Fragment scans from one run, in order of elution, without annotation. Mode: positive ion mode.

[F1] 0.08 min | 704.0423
# m/z, intensity
644.0081, 100
645.0160, 22
602.0227, 14
646.0096, 5

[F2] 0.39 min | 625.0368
# m/z, intensity
622.0291, 100
623.0326, 19
540.0060, 11
477.9904, 4
558.0159, 4
393.9718, 3
475.9929, 2
455.9880, 2

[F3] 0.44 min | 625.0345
# m/z, intensity
622.0284, 100
623.0319, 18
540.0059, 11
477.9903, 5
558.0184, 3
455.9867, 2
393.9723, 2
475.9941, 2

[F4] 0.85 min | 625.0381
# m/z, intensity
622.0286, 100
623.0320, 18
540.0064, 12
477.9895, 5
558.0174, 4
393.9696, 3
475.9947, 3
455.9878, 3

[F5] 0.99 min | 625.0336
# m/z, intensity
622.0286, 100
623.0319, 17
540.0057, 11
477.9891, 4
558.0165, 4
393.9707, 3
475.9959, 2
455.9867, 2

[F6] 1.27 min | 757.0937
# m/z, intensity
644.0096, 100
645.0134, 17
136.0738, 14
646.0085, 3

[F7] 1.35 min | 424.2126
# m/z, intensity
198.0438, 100
216.0542, 99
311.1272, 35
234.0656, 31
329.1399, 11
199.0473, 8
217.0583, 6
283.1346, 6
170.0474, 6
301.1441, 5
312.1317, 5
265.1238, 5
188.0604, 5
84.9601, 4
152.0387, 4
235.0699, 2

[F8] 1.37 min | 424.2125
# m/z, intensity
198.0440, 100
216.0549, 96
311.1279, 37
234.0643, 31
329.1402, 9
265.1230, 9
217.0590, 7
283.1329, 7
199.0475, 6
312.1340, 5
170.0493, 5
188.0604, 4
84.9601, 4
301.1435, 4
152.0395, 3
235.0700, 2
206.0683, 2

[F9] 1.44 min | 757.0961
# m/z, intensity
644.0095, 100
645.0187, 20
249.1594, 13
136.0755, 12
602.0214, 6
646.0097, 5

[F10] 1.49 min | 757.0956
# m/z, intensity
644.0130, 100
645.0112, 15
136.0735, 14
137.0742, 4

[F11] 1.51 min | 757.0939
# m/z, intensity
644.0110, 100
136.0734, 21
645.0151, 18
140.0651, 4

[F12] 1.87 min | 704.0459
# m/z, intensity
644.0126, 100
645.0089, 19
602.0180, 10
685.9700, 5

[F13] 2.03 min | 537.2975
# m/z, intensity
311.1278, 100
329.1398, 44
265.1231, 18
312.1348, 17
491.2925, 16
283.1314, 15
330.1431, 15
249.1561, 10
492.2931, 8
301.1471, 6
284.1382, 5
266.1228, 3

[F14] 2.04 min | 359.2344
# m/z, intensity
249.1565, 100
246.1480, 73
265.1216, 39
311.1266, 22
283.1336, 21
237.1425, 17
301.1443, 15
302.1491, 11
250.1588, 11
202.1014, 7
284.1293, 5

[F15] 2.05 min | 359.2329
# m/z, intensity
246.1492, 100
249.1573, 67
283.1341, 36
265.1240, 25
301.1422, 16
202.1045, 9
311.1269, 8
237.1445, 7
209.1651, 6
329.1377, 5
247.1481, 5
284.1358, 4
324.7369, 4
250.1640, 4

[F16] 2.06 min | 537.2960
# m/z, intensity
311.1279, 100
329.1389, 43
312.1314, 19
491.2885, 15
265.1220, 15
301.1436, 13
283.1338, 12
249.1583, 11
330.1434, 8
492.2903, 6
284.1344, 5
250.1597, 3
313.1386, 3

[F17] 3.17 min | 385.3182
# m/z, intensity
340.2596, 100
322.2484, 85
213.1959, 74
100.1115, 34
341.2628, 22
196.1697, 17
323.2515, 16
209.1656, 12
223.1434, 10
226.1930, 8
114.0922, 8
210.1463, 7
214.1982, 6
126.0980, 5
324.2553, 5
322.2055, 5
96.0803, 4
227.1849, 4
195.1823, 4
197.1732, 4

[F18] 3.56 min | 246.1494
# m/z, intensity
237.1437, 100
228.1381, 73
246.1489, 45
219.1345, 16
210.1317, 10
166.0181, 10
201.1271, 9
224.1404, 9
174.1040, 9
183.1085, 9
148.0074, 7
165.0341, 7
215.1345, 6
187.0990, 6
192.1186, 5
238.1462, 5
183.0442, 4
184.0292, 4
109.0755, 4
151.0766, 3
193.1004, 3
229.1415, 3
206.1270, 3
196.1080, 3
214.1220, 3
178.0950, 3
202.1047, 2
157.0760, 2

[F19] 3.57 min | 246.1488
# m/z, intensity
237.1434, 100
228.1376, 69
246.1487, 54
219.1324, 17
210.1324, 15
166.0169, 14
201.1247, 13
183.1092, 13
224.1402, 10
174.1047, 9
148.0063, 9
215.1359, 9
184.0278, 8
183.0461, 7
178.0917, 6
202.0414, 6
196.1044, 6
193.0998, 5
133.0648, 5
238.1445, 5
165.0346, 5
229.1407, 5
192.1194, 4
187.1006, 3
175.1127, 3
142.0675, 3
238.1032, 3
202.1077, 3

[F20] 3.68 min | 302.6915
# m/z, intensity
302.6907, 100
293.6860, 64
237.1420, 43
228.1373, 26
294.1873, 21
96.0808, 20
285.1819, 15
276.1729, 14
246.1476, 13
238.1516, 10
271.1768, 7
294.6878, 7
166.1581, 6
222.1360, 6
282.1601, 6
253.1627, 6
210.1290, 5
265.1212, 5
176.0999, 5
283.1295, 5

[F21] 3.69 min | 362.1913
# m/z, intensity
362.1925, 100
133.0841, 66

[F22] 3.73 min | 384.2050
# m/z, intensity
384.2036, 100
133.0846, 11
177.1125, 9
89.0593, 7
382.1948, 6
221.1327, 4
144.0741, 4
233.0687, 3
189.0390, 3
381.7133, 3

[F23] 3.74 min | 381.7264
# m/z, intensity
89.0603, 100
133.0870, 93
233.0674, 61
177.1134, 58
145.0139, 42
379.2228, 41
227.1028, 36
277.0971, 34

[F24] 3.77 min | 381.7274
# m/z, intensity
265.1386, 100
323.1820, 50
321.6665, 37
364.2207, 32

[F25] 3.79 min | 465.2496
# m/z, intensity
465.2495, 100
463.3276, 10
462.7364, 10
349.1844, 8
89.0592, 8
462.2377, 7
437.2343, 7
393.2062, 6
405.2056, 6
449.2392, 6
305.1576, 5
177.1107, 5
463.2432, 5
361.1790, 5
438.2392, 5
462.2753, 4
350.1860, 4

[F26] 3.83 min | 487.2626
# m/z, intensity
487.2610, 100
484.7498, 12
484.2534, 11
349.1830, 9
481.2618, 7
393.2079, 5
217.1063, 5
89.0617, 4
485.2457, 4
133.0853, 4
261.1277, 3
305.1550, 3
437.2389, 3

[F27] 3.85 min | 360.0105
# m/z, intensity
293.6865, 100
350.2275, 66
294.1871, 54
237.1442, 50
228.1359, 29
350.7289, 28
246.1497, 26
96.0812, 22
285.1799, 18
114.0899, 13
305.2014, 12
341.2252, 12
332.2182, 11
190.1113, 9
280.7003, 9
321.2674, 9
271.1847, 9
351.2263, 9

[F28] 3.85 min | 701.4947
# m/z, intensity
701.4938, 100
644.0067, 1

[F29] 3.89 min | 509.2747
# m/z, intensity
509.2757, 100
506.2633, 14
506.7671, 13
393.2097, 13
133.0860, 9
89.0593, 7
493.2689, 5
449.2341, 4

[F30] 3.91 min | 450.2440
# m/z, intensity
450.2427, 100
447.2480, 10
133.0885, 8
144.0766, 6
447.7349, 6

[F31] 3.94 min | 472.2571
# m/z, intensity
472.2553, 100
133.0865, 8
89.0593, 6
177.1117, 4
447.2357, 4
469.2412, 4
144.0781, 4
469.7506, 3
166.0877, 2
245.0670, 2
188.1038, 2

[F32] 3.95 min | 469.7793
# m/z, intensity
133.0868, 100

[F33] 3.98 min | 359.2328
# m/z, intensity
359.2329, 100
350.2278, 54
341.2239, 26
350.7296, 24
341.7259, 14
332.2190, 12
237.1443, 11
323.2150, 9
351.2309, 7
332.7194, 6
228.1385, 6
166.1599, 3
209.1686, 3
314.2073, 3
246.1490, 3
314.7125, 3
278.1837, 3
327.7200, 3
308.6962, 2
266.1668, 2
305.1969, 2
250.1434, 2
265.1263, 2
333.2194, 2
264.1404, 2
299.1841, 2
279.2031, 2
331.1685, 2

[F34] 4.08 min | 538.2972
# m/z, intensity
538.2983, 100
89.0599, 9
308.9721, 5
535.2874, 5
80.9494, 5
133.0882, 5

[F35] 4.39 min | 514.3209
# m/z, intensity
215.1282, 100
216.1322, 14
259.1526, 13
303.1790, 10
97.1018, 6
241.1421, 5
89.0581, 5
391.2313, 5

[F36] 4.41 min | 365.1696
# m/z, intensity
235.0715, 100
171.0973, 37
365.1666, 16
153.0885, 9
236.0695, 6
188.9139, 6
363.1808, 6
172.1024, 5
104.9707, 5

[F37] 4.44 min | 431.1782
# m/z, intensity
431.1782, 100
124.9373, 14
287.0636, 12
185.1149, 4
288.0674, 1
425.1619, 1

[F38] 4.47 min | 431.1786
# m/z, intensity
431.1782, 100
124.9379, 15
287.0634, 13
185.1152, 5
288.0657, 1

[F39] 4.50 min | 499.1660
# m/z, intensity
431.1797, 100
432.1835, 17
124.9353, 10
287.0653, 9
140.0625, 5

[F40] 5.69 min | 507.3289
# m/z, intensity
507.3294, 100
265.1415, 14
323.1812, 6
266.1435, 3
324.1886, 2

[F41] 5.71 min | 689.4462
# m/z, intensity
689.4466, 100
323.2603, 5
687.4351, 4

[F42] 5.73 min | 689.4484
# m/z, intensity
689.4459, 100
323.2565, 10
687.4280, 8
90.9783, 5
226.9513, 5

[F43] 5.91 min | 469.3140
# m/z, intensity
469.3136, 100
259.1153, 36
171.0623, 11
261.1299, 5
260.1190, 4
173.0778, 3
215.0890, 2
365.2612, 2
467.2993, 2
321.2408, 1
127.0387, 1
466.2806, 1
319.2213, 1
322.2398, 1

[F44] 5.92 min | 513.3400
# m/z, intensity
513.3391, 100
303.1415, 19
215.0886, 16
511.3281, 7
171.0643, 6
173.0801, 3
304.1431, 2
305.1531, 2
365.2692, 2
409.2936, 2
131.0485, 1

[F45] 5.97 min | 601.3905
# m/z, intensity
601.3920, 100
259.1163, 10
599.3806, 6
215.0896, 5
303.1385, 4
343.1380, 4
347.1676, 4
391.1914, 4
393.2078, 3
194.9338, 3
200.9530, 3
288.9187, 3

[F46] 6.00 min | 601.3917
# m/z, intensity
601.3938, 100
599.3737, 38
347.1667, 5
140.0680, 4
259.1144, 4
215.0876, 4

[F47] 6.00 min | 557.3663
# m/z, intensity
557.3671, 100
303.1424, 23
555.3537, 19
304.1449, 8
305.1551, 7
498.3543, 4

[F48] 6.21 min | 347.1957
# m/z, intensity
235.0697, 100
171.0992, 69
104.9714, 18
347.1910, 6
153.0926, 6
236.0824, 4
172.1033, 3

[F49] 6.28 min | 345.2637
# m/z, intensity
235.0705, 100
171.0996, 51
104.9716, 17
153.0885, 6
236.0753, 4

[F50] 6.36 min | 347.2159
# m/z, intensity
235.0705, 100
171.0991, 58
104.9710, 21
236.0727, 11
153.0882, 9
172.1011, 4
73.0661, 3
131.1060, 2

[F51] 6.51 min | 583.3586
# m/z, intensity
583.3544, 100
558.0151, 5
581.3707, 5
307.2648, 5

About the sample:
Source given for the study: Marine Sediment
MS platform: impact
Extract: 50% methanol
Material: marine reef sediment
Method: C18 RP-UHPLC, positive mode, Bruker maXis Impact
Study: SEED Sediment Samples Dec 2018
Repository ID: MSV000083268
